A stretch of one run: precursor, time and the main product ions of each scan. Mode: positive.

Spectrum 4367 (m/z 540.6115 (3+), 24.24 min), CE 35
# Ion m/z;int
868.332;39
736.094;81
626.352;17
523.309;24
522.319;43
513.620;13
505.173;25
498.323;40
496.326;13
495.416;58
487.279;20
484.444;58
454.415;29
440.288;37
436.194;68
423.127;7
414.934;17
411.148;14
391.296;100
377.966;6
369.767;8
347.261;30
340.736;13
308.066;15
306.644;17
264.238;27
177.315;14

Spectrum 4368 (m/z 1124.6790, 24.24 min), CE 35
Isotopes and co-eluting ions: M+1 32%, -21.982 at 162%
# Ion m/z;int
1106.647;27
1105.717;22
1096.603;3
1095.594;4
1066.630;98
1065.693;100
1038.760;5
1037.687;4
995.708;6
994.635;9

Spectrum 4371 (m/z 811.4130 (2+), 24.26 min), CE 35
# Ion m/z;int
1222.484;8
1221.504;6
1166.640;8
1165.553;13
1164.498;16
1066.560;4
1065.446;7
994.460;4
801.724;5
793.493;7
788.945;10
788.171;20
737.158;100
736.327;46
728.503;5
727.744;6
723.410;4
722.646;10
680.209;68
666.971;5
666.172;11
308.148;4

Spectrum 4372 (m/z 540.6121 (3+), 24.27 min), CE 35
# Ion m/z;int
736.485;100
525.948;17
525.072;34
523.376;11
522.666;20
513.546;34
494.119;31
487.722;17
483.636;11
482.182;10
468.847;9
458.408;7
450.950;44
447.301;16
440.594;38
433.484;61
419.446;28
406.209;18
379.335;10
378.167;26
369.316;6
307.753;8
278.182;6
245.107;11
181.165;5

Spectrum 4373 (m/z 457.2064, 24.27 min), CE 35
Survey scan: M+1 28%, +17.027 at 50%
# Ion m/z;int
441.197;3
439.029;100
420.923;27
209.047;18
191.129;40

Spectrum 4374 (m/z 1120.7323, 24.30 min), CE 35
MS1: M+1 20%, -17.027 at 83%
# Ion m/z;int
1093.877;33
1077.817;3
1062.582;9
1035.304;4
1026.151;14
1010.726;10
1009.520;8
1007.654;9
990.188;100
986.825;4
970.303;7
890.002;25
878.973;12
877.953;41
784.293;6
765.979;9
738.019;9
734.426;7
624.455;5

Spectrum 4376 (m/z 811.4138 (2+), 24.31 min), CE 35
# Ion m/z;int
1222.549;5
1221.601;7
1166.613;4
1165.567;12
1164.555;15
1066.547;4
1065.532;8
994.435;3
801.818;5
794.067;4
793.172;9
788.228;18
737.459;25
736.647;100
727.941;5
722.692;11
681.062;10
680.137;51
666.125;12

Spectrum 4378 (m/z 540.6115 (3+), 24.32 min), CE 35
# Ion m/z;int
857.596;9
736.396;58
658.744;21
523.128;43
522.279;34
505.338;44
504.601;16
497.182;100
496.304;28
476.653;55
472.102;17
456.783;38
423.501;10
419.224;12
396.249;9
392.323;33
378.082;27
355.353;8
293.151;22
269.405;34
233.253;12
227.225;20
174.101;54
170.892;11

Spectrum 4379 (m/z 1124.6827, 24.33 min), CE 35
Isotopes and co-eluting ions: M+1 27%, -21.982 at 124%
# Ion m/z;int
1106.659;23
1105.694;24
1096.574;3
1066.643;91
1065.659;100
1037.643;3
995.634;6
994.582;8

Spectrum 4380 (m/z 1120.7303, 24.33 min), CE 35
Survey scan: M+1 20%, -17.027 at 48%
# Ion m/z;int
1103.526;23
1102.217;53
1093.575;67
1077.483;46
1070.617;10
1039.994;69
1031.454;41
1011.198;24
1010.517;24
1007.845;25
994.429;15
992.563;41
989.973;83
964.704;11
962.514;19
958.688;26
940.159;23
938.633;20
912.970;30
895.325;11
890.086;100
879.616;11
876.073;19
875.177;75
864.493;18
800.351;19
790.259;55
777.674;16
770.094;23
768.197;14
765.754;19
756.919;19
734.424;15
724.766;36
684.351;22
537.629;19

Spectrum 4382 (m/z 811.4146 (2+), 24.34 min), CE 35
# Ion m/z;int
1222.592;6
1221.546;6
1166.553;5
1165.560;18
1164.600;19
1066.493;6
1065.446;8
995.486;3
994.401;3
801.690;5
794.123;9
793.328;7
788.541;17
787.912;6
737.050;100
736.348;50
728.356;4
727.634;3
723.555;4
722.785;17
681.033;9
680.171;64
667.231;4
666.381;12
665.720;5
308.248;3

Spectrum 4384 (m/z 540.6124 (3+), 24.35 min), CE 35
# Ion m/z;int
736.470;35
705.082;31
662.507;37
524.836;62
523.206;12
522.426;100
512.350;55
490.080;58
480.696;16
478.116;23
440.438;13
432.145;47
429.318;12
423.378;66
407.322;35
401.061;29
352.193;25
315.509;51
309.874;22
273.375;29

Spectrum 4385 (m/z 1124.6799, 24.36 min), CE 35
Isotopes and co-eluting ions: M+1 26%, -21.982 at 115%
# Ion m/z;int
1106.683;21
1105.763;23
1096.519;3
1095.538;4
1066.634;100
1065.595;85
1038.737;4
995.594;7
994.674;7

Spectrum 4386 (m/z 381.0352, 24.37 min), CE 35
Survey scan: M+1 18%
# Ion m/z;int
312.993;100
312.001;31

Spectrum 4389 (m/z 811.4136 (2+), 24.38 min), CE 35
# Ion m/z;int
1222.561;8
1221.581;6
1166.635;5
1165.545;16
1164.512;19
1066.483;6
1065.498;9
995.511;5
994.342;3
802.191;4
801.536;4
794.005;6
793.120;10
788.914;8
788.190;25
737.997;3
737.023;100
736.292;57
728.063;6
723.433;6
722.737;20
681.003;15
680.060;72
667.006;4
666.105;19
456.177;3

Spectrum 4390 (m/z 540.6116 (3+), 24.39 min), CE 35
# Ion m/z;int
1221.700;10
895.362;5
808.459;8
738.765;7
736.957;100
736.304;96
679.851;12
635.177;3
626.428;8
525.611;15
522.982;9
522.321;12
511.980;4
509.730;17
497.620;4
495.466;3
491.273;14
483.054;4
476.633;4
474.728;11
453.818;4
378.058;4

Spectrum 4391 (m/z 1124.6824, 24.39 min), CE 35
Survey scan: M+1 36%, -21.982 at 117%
# Ion m/z;int
1106.811;22
1105.776;13
1096.693;4
1066.642;100
1065.656;51
1038.764;3
995.701;6
994.566;4

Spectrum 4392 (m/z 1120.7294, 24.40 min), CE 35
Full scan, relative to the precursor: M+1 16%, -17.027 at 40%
# Ion m/z;int
1093.482;37
1077.447;4
1062.662;19
1010.519;25
1009.866;6
1007.827;22
994.791;15
990.034;100
964.790;8
934.598;4
911.910;18
876.849;4
855.974;9
851.714;6
784.713;4
768.775;9
765.313;9
686.224;14
523.326;4

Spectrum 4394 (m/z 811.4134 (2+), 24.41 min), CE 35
# Ion m/z;int
1223.612;3
1222.620;8
1221.563;3
1166.661;6
1165.574;19
1164.531;15
1066.512;9
1065.499;8
994.509;3
801.808;5
793.695;13
788.918;6
788.159;20
737.479;34
736.726;100
728.197;3
723.436;4
722.702;14
681.034;18
680.168;55
666.963;4
666.193;18
308.261;3

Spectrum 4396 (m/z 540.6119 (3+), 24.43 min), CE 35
# Ion m/z;int
868.377;100
736.501;20
585.594;18
523.323;55
522.623;73
521.607;16
511.091;65
509.229;21
508.260;35
505.951;49
503.150;17
496.991;40
495.370;12
494.217;77
492.417;18
484.474;95
481.437;33
480.313;11
468.541;18
461.137;16
460.378;33
453.913;36
420.274;14
419.472;29
412.537;46
411.343;16
396.826;49
384.140;37
377.927;41
359.061;10
321.119;27
315.188;29
309.921;55
268.042;11
206.833;14
154.104;59

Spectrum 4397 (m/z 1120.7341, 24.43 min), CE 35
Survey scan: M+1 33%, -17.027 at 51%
# Ion m/z;int
1102.620;16
1097.540;27
1091.448;9
1076.390;9
1062.768;5
1061.983;18
1058.607;11
1055.565;16
1036.213;19
1022.334;30
1020.265;37
1010.302;18
1007.934;18
994.861;5
993.022;11
990.088;100
958.214;12
949.746;5
889.860;9
880.910;4
878.781;3
877.759;6
811.004;24
783.022;10
765.540;17
757.954;7
738.601;29
670.458;14
665.743;49

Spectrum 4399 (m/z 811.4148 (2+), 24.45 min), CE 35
# Ion m/z;int
1223.528;3
1222.545;6
1221.547;4
1166.621;4
1165.595;14
1164.587;13
1066.573;6
1065.617;5
995.589;3
994.420;3
801.942;4
793.635;10
788.941;7
788.239;19
737.534;18
736.725;100
722.754;13
680.998;11
680.195;46
666.163;11

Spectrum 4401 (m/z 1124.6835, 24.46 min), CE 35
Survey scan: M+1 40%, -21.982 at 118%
# Ion m/z;int
1106.608;24
1105.649;16
1096.601;3
1066.610;100
1065.653;63
995.638;8
994.636;7

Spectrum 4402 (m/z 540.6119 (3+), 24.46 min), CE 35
# Ion m/z;int
1164.495;27
736.541;19
680.971;24
568.104;22
533.143;24
527.952;51
523.289;100
522.275;89
513.448;6
512.100;18
509.789;43
503.980;13
496.506;7
495.464;12
484.873;10
460.240;37
442.383;34
441.483;8
437.099;10
433.546;14
424.033;4
410.042;10
401.733;10
396.417;32
378.935;23
363.146;7
360.217;8
344.038;16
341.142;8
315.107;16
311.071;5
307.170;25
289.987;11
285.939;4

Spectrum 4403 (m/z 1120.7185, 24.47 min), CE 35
# Ion m/z;int
1102.611;5
1093.703;71
1062.609;24
1037.655;27
1010.648;9
1007.628;100
990.074;58
964.557;22
922.548;13
893.638;32
890.266;40
879.887;13
879.114;45
869.961;33
798.481;61
797.382;4
781.672;10
778.779;10
778.010;52
767.237;12
654.721;19
636.320;6

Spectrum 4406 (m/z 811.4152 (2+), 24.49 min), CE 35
# Ion m/z;int
1222.583;5
1221.651;4
1165.627;11
1164.510;14
1066.561;5
1065.474;5
994.472;4
801.759;4
794.063;5
793.253;7
788.556;11
787.834;8
737.515;14
736.667;100
727.734;4
723.211;8
722.486;7
680.514;35
679.826;23
666.117;11

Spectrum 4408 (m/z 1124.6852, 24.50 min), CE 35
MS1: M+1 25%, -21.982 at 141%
# Ion m/z;int
1106.645;25
1105.696;19
1096.636;4
1095.611;3
1066.624;100
1065.631;85
1038.637;3
1037.613;3
995.658;7
994.624;6

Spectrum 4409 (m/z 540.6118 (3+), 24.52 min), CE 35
# Ion m/z;int
815.249;6
799.698;5
736.946;100
736.190;8
680.330;27
583.386;6
532.510;9
525.929;4
524.148;5
523.330;11
519.954;34
516.539;5
510.777;7
510.084;19
498.628;3
491.598;20
487.544;16
482.953;12
469.254;6
462.162;16
446.395;5
428.201;5
393.935;7
210.676;5

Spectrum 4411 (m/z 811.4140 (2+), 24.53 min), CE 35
# Ion m/z;int
1222.603;8
1221.536;6
1166.768;4
1165.715;13
1164.641;14
1066.511;6
1065.440;5
994.479;4
801.722;5
794.055;8
793.309;5
788.497;20
787.809;4
737.136;100
736.267;38
728.378;4
727.739;7
723.497;7
722.719;15
681.491;5
680.516;44
679.797;25
667.107;5
666.231;14

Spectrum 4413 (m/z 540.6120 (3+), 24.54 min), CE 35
# Ion m/z;int
736.436;100
657.274;26
626.537;7
530.333;5
525.508;28
524.409;3
523.186;47
522.120;34
517.214;9
509.364;8
505.147;4
497.212;13
483.870;5
475.124;20
454.787;5
453.738;4
442.129;8
424.298;8
423.283;11
421.281;4
411.718;6
396.848;18
388.955;3
381.513;5
378.923;9
378.271;6
371.449;14
300.787;23
278.102;8
228.332;9
193.854;5
187.412;12
177.228;5

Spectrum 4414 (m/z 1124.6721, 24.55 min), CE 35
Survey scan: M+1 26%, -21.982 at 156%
# Ion m/z;int
1106.695;24
1105.697;19
1096.721;4
1095.670;4
1066.650;100
1065.682;81
1038.627;4
1037.570;3
995.684;6
994.669;6

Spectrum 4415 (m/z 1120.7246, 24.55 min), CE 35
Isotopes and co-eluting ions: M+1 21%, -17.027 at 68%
# Ion m/z;int
1102.100;16
1093.544;75
1036.711;21
1016.502;30
1013.021;16
1010.625;17
1007.446;21
994.985;55
989.803;100
986.770;22
926.312;43
894.070;67
890.018;27
878.003;43
876.796;26
835.522;7
830.820;24
829.238;32
778.182;44
765.600;32
738.616;7
678.094;13
620.015;8
554.109;32

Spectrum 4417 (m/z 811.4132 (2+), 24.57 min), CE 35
# Ion m/z;int
1222.609;8
1221.653;7
1166.636;5
1165.555;19
1164.561;25
1066.541;8
1065.486;9
994.454;6
801.839;10
793.998;6
793.197;13
788.558;22
787.818;9
737.059;100
736.318;72
728.016;6
723.438;4
722.665;16
681.392;3
680.552;42
679.846;44
666.108;23
456.188;3
439.062;3
308.286;5

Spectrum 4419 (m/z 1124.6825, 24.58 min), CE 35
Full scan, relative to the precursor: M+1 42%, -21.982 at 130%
# Ion m/z;int
1106.682;24
1105.696;22
1095.633;3
1066.626;86
1065.695;100
1038.589;3
1037.640;4
995.680;5
994.619;8

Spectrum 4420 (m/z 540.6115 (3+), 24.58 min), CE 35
# Ion m/z;int
1137.911;5
1066.510;3
872.816;8
772.463;7
736.598;100
680.151;12
586.392;3
513.436;4
506.001;3
497.865;8
494.779;5
491.803;18
476.805;11
470.163;6
460.092;4
459.054;10
441.098;4
338.876;6
300.729;4
282.313;9

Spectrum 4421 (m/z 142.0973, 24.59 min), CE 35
# Ion m/z;int
130.100;4
125.163;100
124.057;28
121.034;11
98.101;45
96.000;5

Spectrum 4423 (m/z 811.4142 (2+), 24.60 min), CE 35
# Ion m/z;int
1222.701;5
1221.728;5
1165.517;9
1164.590;12
1066.559;5
1065.524;8
994.458;3
801.803;5
793.867;5
793.227;7
788.540;13
787.828;7
737.509;18
736.646;100
727.704;3
723.498;4
722.646;13
680.920;10
680.083;47
666.616;8
665.836;8

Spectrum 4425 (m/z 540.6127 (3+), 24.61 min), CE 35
# Ion m/z;int
938.485;7
808.392;30
768.195;25
736.490;91
659.062;22
525.269;18
523.201;20
504.898;36
497.951;48
497.302;22
491.336;100
490.367;33
485.208;26
484.071;31
460.447;13
458.363;28
442.308;17
439.304;21
409.013;15
389.474;67
376.498;86
327.187;13
251.116;55
235.359;27
212.456;8
211.430;39
194.271;45
190.477;22
167.308;8

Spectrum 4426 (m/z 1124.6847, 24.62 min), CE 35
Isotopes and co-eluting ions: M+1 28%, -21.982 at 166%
# Ion m/z;int
1106.677;27
1105.641;22
1096.761;4
1095.591;3
1066.625;100
1065.602;97
1038.666;4
1037.600;4
995.626;7
994.589;7

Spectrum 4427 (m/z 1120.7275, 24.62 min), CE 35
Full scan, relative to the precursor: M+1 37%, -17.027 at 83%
# Ion m/z;int
1093.400;23
1088.089;22
1084.637;13
1062.827;13
1034.761;12
1025.596;31
1010.438;16
1007.558;17
1000.821;6
989.951;38
963.730;18
944.139;100
926.208;14
878.562;26
863.546;23
836.288;6
799.455;4
779.022;7
778.187;19
777.329;7
769.149;5
767.234;4
699.201;28
488.501;15

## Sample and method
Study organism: Brassica oleracea var. capitata
Instrument: LTQ-FT (Thermo Fisher Scientific)
Run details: tissue: leaf; organism: Brassica oleracea var. capitata; cultivar: YR Tenkuu
Title: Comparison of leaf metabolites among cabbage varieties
